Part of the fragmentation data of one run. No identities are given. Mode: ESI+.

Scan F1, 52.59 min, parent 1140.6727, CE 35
[1010.5754, 0.039]
[1011.6875, 0.037]
[1053.5537, 0.023]
[1054.5465, 0.029]
[1081.5804, 1.000]
[1082.5784, 0.891]
[1111.5696, 0.027]
[1112.5708, 0.027]
[1121.5841, 0.383]
[1122.5720, 0.364]

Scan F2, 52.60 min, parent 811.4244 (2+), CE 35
[666.1434, 0.090]
[667.0704, 0.041]
[680.2407, 0.364]
[680.9992, 0.137]
[723.0278, 0.141]
[728.1010, 0.075]
[736.9467, 1.000]
[737.9240, 0.062]
[788.3439, 0.160]
[789.1685, 0.067]
[793.6371, 0.069]
[1065.4736, 0.039]
[1066.5232, 0.064]
[1164.6216, 0.096]
[1165.5017, 0.124]
[1166.5184, 0.062]
[1221.7336, 0.041]
[1222.6611, 0.073]

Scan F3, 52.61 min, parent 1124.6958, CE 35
[864.5852, 0.022]
[994.6687, 0.028]
[995.5737, 0.083]
[1038.6259, 0.034]
[1062.6036, 0.022]
[1065.8475, 0.432]
[1066.6893, 1.000]
[1067.6213, 0.040]
[1096.6021, 0.043]
[1105.7437, 0.069]
[1106.6086, 0.273]

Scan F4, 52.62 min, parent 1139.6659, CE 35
[1010.4758, 0.037]
[1053.5596, 0.033]
[1081.5111, 1.000]
[1082.6222, 0.035]
[1111.5547, 0.020]
[1121.5961, 0.359]

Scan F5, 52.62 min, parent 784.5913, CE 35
[347.2743, 0.276]
[483.1884, 0.257]
[502.4480, 0.947]
[504.4454, 0.906]
[506.0885, 0.331]
[520.4958, 1.000]
[553.2878, 0.608]
[554.2514, 0.333]
[600.2975, 0.231]
[601.1811, 0.229]
[616.3944, 0.591]
[643.4517, 0.904]
[644.6213, 0.281]
[686.4448, 0.275]
[719.2256, 0.265]
[731.6784, 0.299]
[740.9503, 0.292]
[750.8985, 0.262]

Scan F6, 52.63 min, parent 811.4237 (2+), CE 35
[666.3941, 0.205]
[680.2355, 0.589]
[680.9301, 0.190]
[722.7919, 0.127]
[723.5218, 0.056]
[728.1431, 0.071]
[736.7819, 1.000]
[737.4901, 0.359]
[788.3093, 0.185]
[788.9764, 0.100]
[793.6553, 0.094]
[801.8731, 0.037]
[1065.6790, 0.046]
[1066.4968, 0.073]
[1164.5912, 0.076]
[1165.5012, 0.180]
[1166.4805, 0.075]
[1222.4805, 0.111]

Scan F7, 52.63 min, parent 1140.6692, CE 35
[1010.4180, 0.027]
[1011.6165, 0.041]
[1054.5719, 0.025]
[1081.6223, 0.676]
[1082.5845, 1.000]
[1083.6588, 0.027]
[1112.5507, 0.037]
[1121.5917, 0.245]
[1122.6000, 0.409]

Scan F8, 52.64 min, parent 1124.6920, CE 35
[994.5706, 0.036]
[995.6890, 0.077]
[1038.6438, 0.038]
[1065.6371, 0.410]
[1066.6088, 1.000]
[1067.5708, 0.027]
[1095.6394, 0.020]
[1096.6895, 0.036]
[1105.5780, 0.095]
[1106.5852, 0.232]

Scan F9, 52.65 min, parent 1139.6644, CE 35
[1010.4998, 0.035]
[1053.6572, 0.034]
[1081.5876, 1.000]
[1082.5042, 0.036]
[1111.4924, 0.030]
[1121.5818, 0.367]

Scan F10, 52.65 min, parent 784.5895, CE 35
[387.3284, 0.273]
[490.7172, 0.191]
[500.2371, 0.147]
[502.3003, 0.580]
[504.2961, 0.707]
[520.2646, 0.398]
[530.9614, 0.206]
[533.4907, 0.129]
[553.1463, 0.137]
[559.3289, 1.000]
[601.8152, 0.169]
[643.3323, 0.868]
[652.8958, 0.213]
[686.5536, 0.186]
[722.4708, 0.206]
[740.4058, 0.185]
[749.3792, 0.160]
[766.5172, 0.307]

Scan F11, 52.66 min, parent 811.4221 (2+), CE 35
[666.5347, 0.084]
[679.8037, 0.058]
[680.4774, 0.452]
[723.0263, 0.119]
[728.5298, 0.034]
[736.8891, 1.000]
[737.8528, 0.051]
[788.4942, 0.190]
[793.3665, 0.031]
[794.1319, 0.069]
[994.4990, 0.025]
[995.4572, 0.036]
[1065.5031, 0.033]
[1066.5353, 0.050]
[1164.4185, 0.067]
[1165.4824, 0.170]
[1166.6011, 0.049]
[1222.6201, 0.063]

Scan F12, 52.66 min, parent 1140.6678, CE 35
[1010.3406, 0.020]
[1011.4951, 0.031]
[1054.6436, 0.022]
[1081.5730, 0.559]
[1082.5739, 1.000]
[1083.5143, 0.033]
[1112.6111, 0.030]
[1121.6168, 0.196]
[1122.6027, 0.428]

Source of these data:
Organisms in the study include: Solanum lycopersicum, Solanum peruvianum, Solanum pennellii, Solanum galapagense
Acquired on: LTQ-FT (Thermo Fisher Scientific)
Sample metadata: cultivar: Furikoma; tissue: fruit; organism: Solanum lycopersicum
Title: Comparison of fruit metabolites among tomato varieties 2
